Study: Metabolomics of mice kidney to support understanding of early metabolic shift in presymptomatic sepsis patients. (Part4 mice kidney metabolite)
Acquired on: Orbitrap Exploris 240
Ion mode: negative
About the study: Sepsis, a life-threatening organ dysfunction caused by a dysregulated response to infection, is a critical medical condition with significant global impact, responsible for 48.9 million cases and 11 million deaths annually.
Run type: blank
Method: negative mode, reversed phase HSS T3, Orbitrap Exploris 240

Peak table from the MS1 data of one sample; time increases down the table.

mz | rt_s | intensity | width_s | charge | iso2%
524.775 | 585 | 3.6e4 | 11 | - | -
228.897 | 585 | 3.4e4 | 10 | - | -
678.795 | 585 | 2.5e4 | 3 | - | -
262.858 | 586 | 3.9e4 | 24 | - | -
117.913 | 586 | 3.6e4 | 22 | - | -
215.882 | 586 | 3.6e4 | 4 | - | -
311.843 | 586 | 3.4e4 | 13 | - | -
519.778 | 586 | 3.2e4 | 7 | - | -
188.888 | 586 | 3.2e4 | 11 | - | -
191.937 | 586 | 3.1e4 | 5 | - | -
159.947 | 586 | 3.1e4 | 6 | - | -
142.925 | 586 | 2.9e4 | 5 | - | -
146.927 | 586 | 2.7e4 | 20 | - | -
83.952 | 586 | 2.4e4 | 5 | - | -
654.805 | 586 | 2.4e4 | 7 | - | -
747.691 | 587 | 4.3e4 | 68 | - | -
112.988 | 587 | 3.3e4 | 7 | - | -
172.909 | 587 | 2.8e4 | 9 | - | -
336.879 | 587 | 2.4e4 | 6 | - | -
223.901 | 588 | 9.6e4 | 8 | - | -
190.888 | 588 | 4.4e4 | 21 | - | -
181.907 | 588 | 2.9e4 | 12 | - | -
666.841 | 588 | 2.7e4 | 10 | - | -
147.942 | 588 | 2.2e4 | 6 | - | -
134.047 | 588 | 5.3e4 | 22 | - | -
554.719 | 588 | 4.1e4 | 57 | - | -
203.074 | 588 | 3.7e4 | 16 | - | -
110.976 | 588 | 2.9e4 | 11 | - | -
89.941 | 588 | 2.8e4 | 7 | - | -
92.920 | 588 | 2.8e4 | 13 | - | -
372.901 | 589 | 4.3e4 | 66 | - | -
414.851 | 589 | 4.1e4 | 18 | - | -
309.857 | 589 | 4.0e4 | 75 | - | -
248.805 | 589 | 3.4e4 | 13 | - | -
157.968 | 589 | 3.4e4 | 16 | - | -
173.955 | 589 | 3.1e4 | 7 | - | -
686.751 | 590 | 3.5e4 | 5 | - | -
588.898 | 590 | 3.5e4 | 28 | - | -
251.938 | 590 | 3.3e4 | 11 | - | -
583.811 | 590 | 2.9e4 | 5 | - | -
